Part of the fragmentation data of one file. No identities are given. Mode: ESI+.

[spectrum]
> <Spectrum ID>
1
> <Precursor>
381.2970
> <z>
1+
Peak m/z | Abundance
:--- | :---
43.0538 | 64
82.0639 | 59
83.0818 | 24
90.9742 | 46
115.1082 | 6
146.9117 | 26
182.0228 | 13
225.1202 | 6
307.2216 | 19
307.3828 | 3
320.8553 | 10
349.0088 | 24
352.2021 | 18
353.9535 | 4
381.2967 | 100

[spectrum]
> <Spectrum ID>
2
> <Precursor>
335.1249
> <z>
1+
Peak m/z | Abundance
:--- | :---
90.9769 | 25
91.0124 | 1
91.0548 | 8
159.0770 | 12
160.9719 | 4
191.0905 | 10
198.1202 | 13
198.1629 | 1
201.8028 | 10
221.1771 | 6
231.0912 | 2
258.9893 | 2
282.1563 | 1
303.2231 | 11
335.1227 | 100

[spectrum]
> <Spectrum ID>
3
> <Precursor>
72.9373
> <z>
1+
Peak m/z | Abundance
:--- | :---
41.0382 | 6
41.3367 | 2
42.0331 | 9
43.0371 | 9
44.0134 | 8
44.0496 | 6
45.0336 | 24
46.0646 | 2
55.9341 | 11
56.0509 | 3
58.0609 | 8
72.9372 | 100

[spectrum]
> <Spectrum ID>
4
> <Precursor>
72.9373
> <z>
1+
Peak m/z | Abundance
:--- | :---
41.4567 | 1
42.0333 | 16
42.1457 | 3
43.0175 | 12
43.5731 | 5
44.0498 | 68
44.1259 | 2
44.1696 | 2
44.3894 | 4
44.8357 | 5
45.0335 | 49
45.0478 | 9
55.9350 | 56
72.9375 | 100

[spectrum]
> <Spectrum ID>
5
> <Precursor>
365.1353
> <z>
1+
Peak m/z | Abundance
:--- | :---
64.9761 | 9
87.9802 | 23
88.0216 | 1
126.0520 | 25
126.0900 | 1
141.0888 | 13
177.0148 | 5
203.0503 | 4
203.8646 | 12
229.0445 | 3
231.8058 | 5
242.8208 | 4
243.0954 | 6
262.2114 | 8
266.1869 | 17
266.2232 | 2
276.1906 | 6
291.2229 | 7
319.2256 | 3
333.0813 | 5
365.1316 | 100

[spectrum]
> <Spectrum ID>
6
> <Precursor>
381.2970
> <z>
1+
Peak m/z | Abundance
:--- | :---
61.0360 | 3
64.9810 | 37
65.0116 | 3
74.0955 | 9
89.0584 | 16
90.9760 | 13
115.9568 | 9
135.0774 | 13
147.0764 | 8
160.8788 | 22
244.7847 | 26
246.1219 | 7
268.9053 | 18
313.1838 | 22
318.0893 | 25
323.9185 | 29
337.0127 | 5
349.0988 | 29
362.2908 | 18
362.7291 | 13
363.1454 | 6
381.2982 | 100

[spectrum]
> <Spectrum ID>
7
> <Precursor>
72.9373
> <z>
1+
Peak m/z | Abundance
:--- | :---
41.0388 | 7
42.0343 | 6
43.0182 | 12
44.0492 | 43
45.0338 | 41
45.0526 | 9
55.9349 | 100
72.9366 | 81

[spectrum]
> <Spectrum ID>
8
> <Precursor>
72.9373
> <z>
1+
Peak m/z | Abundance
:--- | :---
41.0388 | 13
42.0331 | 7
43.0353 | 8
44.0490 | 10
44.1486 | 1
45.0343 | 32
45.3138 | 4
46.2461 | 8
55.9341 | 41
72.9370 | 100

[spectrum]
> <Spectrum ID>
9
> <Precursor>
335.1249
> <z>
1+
Peak m/z | Abundance
:--- | :---
90.9759 | 20
128.9650 | 3
129.1724 | 1
200.0667 | 1
205.0208 | 1
258.9841 | 5
303.1230 | 16
303.2252 | 12
335.1263 | 100

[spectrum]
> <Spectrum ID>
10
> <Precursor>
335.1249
Peak m/z | Abundance
:--- | :---
64.9778 | 78
91.0523 | 19
112.9874 | 5
117.9565 | 41
117.9950 | 3
168.8850 | 29
169.9649 | 31
179.0838 | 12
208.0953 | 58
258.9890 | 20
260.9463 | 13
274.7532 | 10
280.0596 | 19
303.2212 | 15
335.1266 | 100

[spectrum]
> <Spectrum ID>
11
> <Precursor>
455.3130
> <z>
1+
Peak m/z | Abundance
:--- | :---
64.9770 | 5
121.0492 | 5
174.8721 | 1
189.0408 | 5
219.8553 | 2
226.9344 | 3
236.9045 | 1
261.1446 | 4
315.1439 | 1
317.0512 | 2
319.7978 | 1
329.1675 | 4
333.3102 | 4
364.7940 | 11
409.7840 | 2
455.3107 | 100

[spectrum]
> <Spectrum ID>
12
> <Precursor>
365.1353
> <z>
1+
Peak m/z | Abundance
:--- | :---
64.9782 | 11
65.0028 | 1
126.0510 | 5
142.9071 | 6
158.8748 | 15
158.9333 | 1
158.9648 | 8
177.1617 | 2
234.0199 | 6
243.0947 | 10
247.0643 | 5
256.0488 | 4
291.2661 | 4
333.1630 | 5
333.2116 | 4
365.1354 | 100

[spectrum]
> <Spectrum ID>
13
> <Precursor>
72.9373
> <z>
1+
Peak m/z | Abundance
:--- | :---
41.0381 | 9
43.0000 | 16
43.0367 | 7
44.0480 | 8
45.0341 | 14
55.9342 | 56
72.9367 | 100

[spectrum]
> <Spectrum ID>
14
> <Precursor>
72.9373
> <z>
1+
Peak m/z | Abundance
:--- | :---
41.0394 | 20
41.1045 | 2
42.0344 | 14
44.0493 | 39
45.0170 | 24
45.0343 | 86
45.0533 | 34
45.0779 | 2
55.9345 | 100
55.9757 | 4
56.0489 | 25
56.4790 | 6
72.9371 | 100

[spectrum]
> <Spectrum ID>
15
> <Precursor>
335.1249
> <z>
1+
Peak m/z | Abundance
:--- | :---
42.0347 | 42
45.0319 | 60
95.0843 | 85
115.8817 | 10
125.0950 | 100
188.9179 | 49
218.9651 | 32
247.1416 | 79
291.0426 | 87
299.1661 | 27
303.1440 | 40
317.2117 | 50

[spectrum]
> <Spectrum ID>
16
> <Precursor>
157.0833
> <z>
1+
Peak m/z | Abundance
:--- | :---
50.9523 | 27
52.9482 | 100
53.0055 | 7
53.9465 | 26
55.0530 | 22
61.0387 | 7
67.9344 | 15
73.0366 | 11
83.9296 | 50
92.9633 | 26
96.0772 | 19
96.9362 | 89
97.0579 | 4
97.9456 | 79
142.0766 | 34

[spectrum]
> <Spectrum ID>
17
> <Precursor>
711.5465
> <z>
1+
Peak m/z | Abundance
:--- | :---
200.9494 | 17
201.0026 | 1
259.2372 | 4
304.9339 | 14
305.0125 | 1
343.2152 | 7
381.2952 | 1
404.9148 | 3
439.8616 | 1
564.4003 | 9
620.7080 | 2
653.1030 | 5
679.6608 | 1
711.5510 | 100

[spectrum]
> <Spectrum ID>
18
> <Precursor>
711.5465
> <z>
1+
Peak m/z | Abundance
:--- | :---
321.1290 | 7
343.2202 | 7
371.8794 | 3
415.8680 | 1
439.8890 | 1
442.2872 | 4
507.1370 | 4
542.3310 | 6
615.7124 | 7
642.9630 | 3
711.5571 | 100

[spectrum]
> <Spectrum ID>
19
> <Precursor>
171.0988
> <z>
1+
Peak m/z | Abundance
:--- | :---
84.9560 | 18
94.9704 | 21
96.9350 | 30
98.9351 | 37
98.9621 | 5
154.0656 | 100
154.1141 | 5
171.1013 | 42

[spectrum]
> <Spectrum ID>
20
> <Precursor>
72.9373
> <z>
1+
Peak m/z | Abundance
:--- | :---
41.0386 | 19
43.0172 | 15
43.0540 | 9
44.0499 | 37
44.9968 | 11
45.0162 | 20
45.0346 | 95
45.0530 | 25
46.0650 | 29
55.9348 | 100
56.1604 | 2
57.0515 | 7
72.9374 | 76

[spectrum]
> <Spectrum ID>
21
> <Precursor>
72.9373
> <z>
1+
Peak m/z | Abundance
:--- | :---
43.0186 | 25
43.0541 | 2
44.0499 | 47
45.0341 | 62
45.0604 | 1
45.3749 | 2
55.9345 | 51
56.3495 | 4
56.5290 | 2
72.9369 | 100

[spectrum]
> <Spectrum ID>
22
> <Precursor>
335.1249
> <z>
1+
Peak m/z | Abundance
:--- | :---
46.0651 | 17
64.9788 | 19
90.9751 | 8
205.1903 | 19
205.2452 | 1
244.1338 | 4
256.8679 | 10
258.9874 | 7
289.1697 | 9
294.1351 | 4
305.0342 | 11
335.1241 | 100

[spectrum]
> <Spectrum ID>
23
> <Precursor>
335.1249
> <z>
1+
Peak m/z | Abundance
:--- | :---
46.0642 | 17
64.9796 | 4
81.0662 | 12
95.0824 | 3
189.0115 | 7
196.8802 | 16
212.8387 | 9
219.1721 | 13
219.2105 | 3
261.1617 | 13
266.9759 | 14
289.0060 | 9
289.1720 | 15
318.1112 | 9
335.1234 | 100

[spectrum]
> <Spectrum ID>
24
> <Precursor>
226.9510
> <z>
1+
Peak m/z | Abundance
:--- | :---
55.0553 | 9
61.0396 | 9
90.9763 | 100
91.1221 | 2
114.0899 | 5
114.9603 | 5
151.0057 | 12
167.0180 | 43
197.0251 | 2

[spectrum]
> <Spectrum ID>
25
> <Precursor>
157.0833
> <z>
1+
Peak m/z | Abundance
:--- | :---
51.9401 | 100
52.9489 | 30
59.0498 | 72
59.0792 | 3
65.9445 | 46
68.9411 | 25
83.9288 | 54
84.0519 | 61
94.9442 | 70
94.9693 | 4
96.9373 | 100
100.9688 | 61
114.9444 | 32
124.9587 | 4
139.0825 | 56

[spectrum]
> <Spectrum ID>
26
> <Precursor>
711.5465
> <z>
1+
Peak m/z | Abundance
:--- | :---
46.0685 | 3
74.0964 | 4
100.1104 | 4
193.8922 | 6
343.2195 | 4
408.2680 | 6
421.7169 | 1
425.1267 | 2
430.9181 | 6
437.0304 | 1
507.8641 | 8
508.8613 | 1
521.3433 | 5
642.9537 | 1
647.0194 | 1
647.6794 | 2
648.4249 | 7
711.5560 | 100

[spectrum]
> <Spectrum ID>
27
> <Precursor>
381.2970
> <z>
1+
Peak m/z | Abundance
:--- | :---
88.0445 | 15
107.0856 | 19
173.1001 | 32
183.1512 | 13
199.0613 | 43
201.1260 | 15
207.2323 | 12
222.0820 | 13
226.0586 | 31
229.1187 | 41
240.0434 | 41
240.1069 | 2
266.8020 | 9
277.0544 | 26
293.9812 | 36
305.0575 | 16
310.1759 | 10
350.1498 | 8
381.2948 | 100

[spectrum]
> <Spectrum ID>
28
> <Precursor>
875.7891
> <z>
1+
Peak m/z | Abundance
:--- | :---
95.0848 | 5
109.1012 | 3
121.0999 | 6
226.9539 | 10
246.2313 | 3
263.2325 | 14
575.3380 | 5
575.5042 | 41
576.2958 | 6
576.5059 | 100
577.5161 | 53
578.5217 | 64
579.5272 | 11
590.5095 | 5
601.5189 | 39
602.3558 | 5
602.5166 | 71
603.5322 | 11
604.5327 | 5
672.9121 | 4
858.7538 | 12
875.7856 | 92

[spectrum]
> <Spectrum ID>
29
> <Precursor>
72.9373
Peak m/z | Abundance
:--- | :---
41.0388 | 33
42.0338 | 21
43.0173 | 11
44.0136 | 7
44.0498 | 100
45.0336 | 50
45.0473 | 24
55.9347 | 61
56.0489 | 5
56.3692 | 4
58.0650 | 16
70.0645 | 8
72.9370 | 94

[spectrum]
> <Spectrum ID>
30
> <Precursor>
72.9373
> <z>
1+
Peak m/z | Abundance
:--- | :---
41.0384 | 15
42.0346 | 14
43.0177 | 29
44.0501 | 68
45.0146 | 16
45.0335 | 4
45.0527 | 13
45.2804 | 4
55.0542 | 20
55.9344 | 100
72.9363 | 78

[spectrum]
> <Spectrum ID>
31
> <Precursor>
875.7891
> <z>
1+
Peak m/z | Abundance
:--- | :---
71.0839 | 4
90.9757 | 5
121.1007 | 3
263.2383 | 7
264.2392 | 6
265.2512 | 3
313.2723 | 3
314.2827 | 4
573.4904 | 3
575.5023 | 41
576.5048 | 87
577.5178 | 51
578.5190 | 64
579.5249 | 3
601.5181 | 46
602.5225 | 94
603.5167 | 3
604.5319 | 5
605.5316 | 4
840.7514 | 6
858.7488 | 17
875.7877 | 100

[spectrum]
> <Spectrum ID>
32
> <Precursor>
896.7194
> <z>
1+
Peak m/z | Abundance
:--- | :---
40.9615 | 2
226.9504 | 3
446.8969 | 1
513.8238 | 1
692.8083 | 1
742.9994 | 1
820.0570 | 1
867.7013 | 1
879.0660 | 1
879.4608 | 1
896.7173 | 100

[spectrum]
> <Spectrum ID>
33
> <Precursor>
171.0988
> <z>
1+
Peak m/z | Abundance
:--- | :---
83.0817 | 9
89.0720 | 100
89.1067 | 3
96.9362 | 31
97.9345 | 42
98.9587 | 14
111.0423 | 96
111.0648 | 11
111.0783 | 7
127.0683 | 72
128.0597 | 81

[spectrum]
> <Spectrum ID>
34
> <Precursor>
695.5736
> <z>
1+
Peak m/z | Abundance
:--- | :---
59.0593 | 1
109.1000 | 2
327.2280 | 10
328.2249 | 1
347.2108 | 1
414.8615 | 1
505.6894 | 1
507.0537 | 1
619.8169 | 1
622.2833 | 1
667.0081 | 1
695.5728 | 100

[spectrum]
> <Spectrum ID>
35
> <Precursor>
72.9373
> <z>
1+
Peak m/z | Abundance
:--- | :---
41.0382 | 5
42.0346 | 8
42.9996 | 5
43.0191 | 8
44.0501 | 53
44.0772 | 2
45.0338 | 25
55.0543 | 15
55.9344 | 53
56.2465 | 2
57.0577 | 10
70.0663 | 4
72.9373 | 100

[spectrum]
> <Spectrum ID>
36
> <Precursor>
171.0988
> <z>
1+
Peak m/z | Abundance
:--- | :---
43.0513 | 28
58.0637 | 33
81.9538 | 3
85.9425 | 6
97.9374 | 100
107.0822 | 5
115.0561 | 3
128.0452 | 19
142.0788 | 14

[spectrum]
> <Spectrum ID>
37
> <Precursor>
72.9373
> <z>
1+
Peak m/z | Abundance
:--- | :---
42.0345 | 85
43.0186 | 32
44.0504 | 98
45.0151 | 11
45.0342 | 9
45.0533 | 16
45.2356 | 3
55.9343 | 33
57.0561 | 4
58.0240 | 9
72.9369 | 100

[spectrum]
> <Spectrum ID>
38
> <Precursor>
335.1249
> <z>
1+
Peak m/z | Abundance
:--- | :---
64.9776 | 5
96.0877 | 2
98.1035 | 25
111.0783 | 18
117.9587 | 22
128.9076 | 3
175.1096 | 18
203.0463 | 14
209.0944 | 9
222.8612 | 12
277.0866 | 55
289.1821 | 2
335.1282 | 100

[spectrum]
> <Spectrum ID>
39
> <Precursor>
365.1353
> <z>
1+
Peak m/z | Abundance
:--- | :---
57.0684 | 4
64.9776 | 10
65.0126 | 1
68.9935 | 11
80.9468 | 4
90.9759 | 11
91.0134 | 1
92.9814 | 12
121.0989 | 10
144.0900 | 1
163.1441 | 2
204.0569 | 2
223.0541 | 8
243.0985 | 7
270.8757 | 2
319.7930 | 7
320.8037 | 3
365.1346 | 100

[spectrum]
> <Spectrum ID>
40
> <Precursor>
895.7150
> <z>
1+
Peak m/z | Abundance
:--- | :---
226.9533 | 1
362.9143 | 1
487.7887 | 1
494.8365 | 1
556.1193 | 1
639.4893 | 1
688.8243 | 1
863.9815 | 1
895.7151 | 100

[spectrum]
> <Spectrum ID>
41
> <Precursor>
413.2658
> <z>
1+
Peak m/z | Abundance
:--- | :---
64.9771 | 21
82.9450 | 10
100.1117 | 7
127.0357 | 5
174.1387 | 4
189.0153 | 19
259.0741 | 8
259.1183 | 1
277.8105 | 10
278.8085 | 12
279.8182 | 3
301.1399 | 38
301.2017 | 1
302.1389 | 7
320.1473 | 13
338.3025 | 1
367.7955 | 8
382.2488 | 9
382.2718 | 4
382.8843 | 6
395.2594 | 2
413.2619 | 100

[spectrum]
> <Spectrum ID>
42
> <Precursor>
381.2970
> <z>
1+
Peak m/z | Abundance
:--- | :---
46.0640 | 12
90.9774 | 25
140.0681 | 19
176.9208 | 23
177.9111 | 19
263.2430 | 3
271.2459 | 2
294.2065 | 12
305.2251 | 34
305.3017 | 1
309.6924 | 3
322.2414 | 3
349.1954 | 7
381.2995 | 100

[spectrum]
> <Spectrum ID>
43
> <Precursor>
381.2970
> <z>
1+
Peak m/z | Abundance
:--- | :---
46.0638 | 3
64.9747 | 9
65.0205 | 19
90.9777 | 27
176.9203 | 45
176.9635 | 3
267.1100 | 8
317.2105 | 44
317.2837 | 3
319.8910 | 8
323.8239 | 36
323.8900 | 1
338.2719 | 3
349.1561 | 14
349.2065 | 4
381.2915 | 100

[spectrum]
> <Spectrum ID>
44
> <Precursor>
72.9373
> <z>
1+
Peak m/z | Abundance
:--- | :---
41.0374 | 16
42.0343 | 39
43.0178 | 21
44.0501 | 100
44.4986 | 3
45.0335 | 61
45.0522 | 10
45.2670 | 3
55.9348 | 55
56.0203 | 3
70.0654 | 4
72.9375 | 57

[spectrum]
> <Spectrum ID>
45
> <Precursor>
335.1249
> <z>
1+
Peak m/z | Abundance
:--- | :---
45.0313 | 2
85.0995 | 28
91.0535 | 17
187.0644 | 4
228.9078 | 1
335.1246 | 100

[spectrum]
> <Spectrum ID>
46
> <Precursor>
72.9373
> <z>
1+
Peak m/z | Abundance
:--- | :---
42.0350 | 5
43.0153 | 9
44.0130 | 4
44.0499 | 24
45.0342 | 67
45.0631 | 2
46.0654 | 10
55.9344 | 71
56.2368 | 3
58.0250 | 19
72.9369 | 100

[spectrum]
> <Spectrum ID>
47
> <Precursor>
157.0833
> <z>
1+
Peak m/z | Abundance
:--- | :---
52.9477 | 10
56.9644 | 40
61.0414 | 28
67.9350 | 23
69.0422 | 10
78.0336 | 15
83.9300 | 27
92.9673 | 8
96.9371 | 100
97.9448 | 22
114.9813 | 6

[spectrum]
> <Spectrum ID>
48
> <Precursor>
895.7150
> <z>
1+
Peak m/z | Abundance
:--- | :---
226.9401 | 1
259.1049 | 2
318.9140 | 1
421.8965 | 1
432.8305 | 1
476.9061 | 2
602.7527 | 2
676.2491 | 1
692.8320 | 1
895.7125 | 100

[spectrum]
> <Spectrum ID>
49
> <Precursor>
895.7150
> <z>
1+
Peak m/z | Abundance
:--- | :---
40.9619 | 1
404.9126 | 1
430.9245 | 1
441.2927 | 1
442.9813 | 2
469.3241 | 1
486.9947 | 1
515.6060 | 1
590.1568 | 4
591.8359 | 1
623.8610 | 2
625.3774 | 1
692.8335 | 2
692.9702 | 2
713.8043 | 1
770.8540 | 2
863.0613 | 2
890.8809 | 1
895.7131 | 100

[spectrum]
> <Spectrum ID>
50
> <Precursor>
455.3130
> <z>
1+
Peak m/z | Abundance
:--- | :---
183.8855 | 5
251.0274 | 4
257.1064 | 4
291.7827 | 3
315.1553 | 8
318.7838 | 6
319.7900 | 11
322.9457 | 2
349.8696 | 3
392.0978 | 2
395.1754 | 5
455.3127 | 100

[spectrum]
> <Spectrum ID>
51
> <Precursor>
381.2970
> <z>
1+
Peak m/z | Abundance
:--- | :---
58.9596 | 49
64.9754 | 34
90.9751 | 45
91.0047 | 3
167.0323 | 38
203.1777 | 55
203.2121 | 4
206.0792 | 22
206.1067 | 4
209.0367 | 86
209.2152 | 18
241.1558 | 21
246.0695 | 18
381.2950 | 100

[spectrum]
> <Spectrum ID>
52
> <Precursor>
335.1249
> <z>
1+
Peak m/z | Abundance
:--- | :---
64.9762 | 22
85.1003 | 2
88.9783 | 14
89.0032 | 2
90.9747 | 13
143.0827 | 12
219.1643 | 4
258.9926 | 7
263.1616 | 14
317.2012 | 15
317.2178 | 13
335.1263 | 100

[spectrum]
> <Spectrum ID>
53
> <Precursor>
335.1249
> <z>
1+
Peak m/z | Abundance
:--- | :---
64.9768 | 15
133.0822 | 11
149.1249 | 2
189.1207 | 13
196.8794 | 19
226.8945 | 9
247.2053 | 4
258.9852 | 8
289.9987 | 2
303.1216 | 8
303.1422 | 5
335.1248 | 100

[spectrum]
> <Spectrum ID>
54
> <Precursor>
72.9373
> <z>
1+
Peak m/z | Abundance
:--- | :---
41.0359 | 4
43.0180 | 20
43.0541 | 5
44.0128 | 5
45.0164 | 6
45.0340 | 42
45.0517 | 8
55.9343 | 100
72.9372 | 72

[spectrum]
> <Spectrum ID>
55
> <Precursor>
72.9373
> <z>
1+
Peak m/z | Abundance
:--- | :---
42.0345 | 7
43.0182 | 10
44.0132 | 16
44.0499 | 100
44.0767 | 3
45.0342 | 29
45.0533 | 9
55.0546 | 14
55.9347 | 40
57.0608 | 5
70.0659 | 2
72.9365 | 66

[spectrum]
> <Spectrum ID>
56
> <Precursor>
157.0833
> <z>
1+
Peak m/z | Abundance
:--- | :---
41.0389 | 23
51.9378 | 10
52.9478 | 100
56.9637 | 8
67.9337 | 17
79.9564 | 18
83.9294 | 11
84.9634 | 10
92.9662 | 8
96.9362 | 46
125.8818 | 3

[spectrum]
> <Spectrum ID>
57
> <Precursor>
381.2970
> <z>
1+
Peak m/z | Abundance
:--- | :---
60.0536 | 9
124.8927 | 1
171.1711 | 2
172.9896 | 12
235.0195 | 3
281.1337 | 7
318.8093 | 2
381.2954 | 100

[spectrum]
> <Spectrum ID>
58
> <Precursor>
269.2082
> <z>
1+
Peak m/z | Abundance
:--- | :---
43.0188 | 57
51.9401 | 40
64.9780 | 55
73.0406 | 100
81.0674 | 53
81.0880 | 5
83.0821 | 26
88.9784 | 39
126.0905 | 48
156.9624 | 45
156.9979 | 4
164.1008 | 28
182.0094 | 6
269.2081 | 10

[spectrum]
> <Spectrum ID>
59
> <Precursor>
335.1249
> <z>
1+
Peak m/z | Abundance
:--- | :---
45.0336 | 44
45.0591 | 2
80.9464 | 15
88.9772 | 15
149.0191 | 11
182.8990 | 21
186.9973 | 20
200.0103 | 5
228.9046 | 8
228.9820 | 36
258.9988 | 4
275.0720 | 30
303.2285 | 24
317.2040 | 11
335.1231 | 100

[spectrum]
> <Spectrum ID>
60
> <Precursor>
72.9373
Peak m/z | Abundance
:--- | :---
40.0178 | 12
42.0101 | 12
43.0175 | 24
44.0503 | 71
45.0336 | 12
45.0527 | 18
55.9344 | 100
58.0639 | 26
72.9372 | 87

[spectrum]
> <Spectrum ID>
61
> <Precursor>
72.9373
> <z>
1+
Peak m/z | Abundance
:--- | :---
41.5706 | 3
42.0337 | 9
42.9996 | 11
43.0558 | 2
44.0499 | 79
45.0337 | 44
55.9349 | 51
56.0488 | 3
58.0419 | 7
72.9374 | 100

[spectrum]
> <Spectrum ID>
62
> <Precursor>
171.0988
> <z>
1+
Peak m/z | Abundance
:--- | :---
43.0291 | 100
55.0151 | 20
55.0543 | 72
55.0822 | 4
69.0307 | 22
92.9672 | 49
93.9723 | 19
96.9355 | 40
98.9600 | 46
126.9773 | 61

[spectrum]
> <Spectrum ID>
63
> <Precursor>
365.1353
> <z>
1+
Peak m/z | Abundance
:--- | :---
109.0969 | 22
135.0800 | 18
151.0957 | 18
158.9561 | 6
185.0368 | 12
196.9716 | 1
197.1590 | 6
204.0813 | 5
226.0628 | 6
243.0955 | 9
262.2032 | 17
267.0725 | 3
275.8048 | 2
306.9626 | 4
307.1888 | 14
317.0816 | 11
321.6900 | 6
333.1492 | 2
347.2479 | 14
365.1323 | 100

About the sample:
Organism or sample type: Homo sapiens
Acquired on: 6545 Q-TOF LC/MS
Study: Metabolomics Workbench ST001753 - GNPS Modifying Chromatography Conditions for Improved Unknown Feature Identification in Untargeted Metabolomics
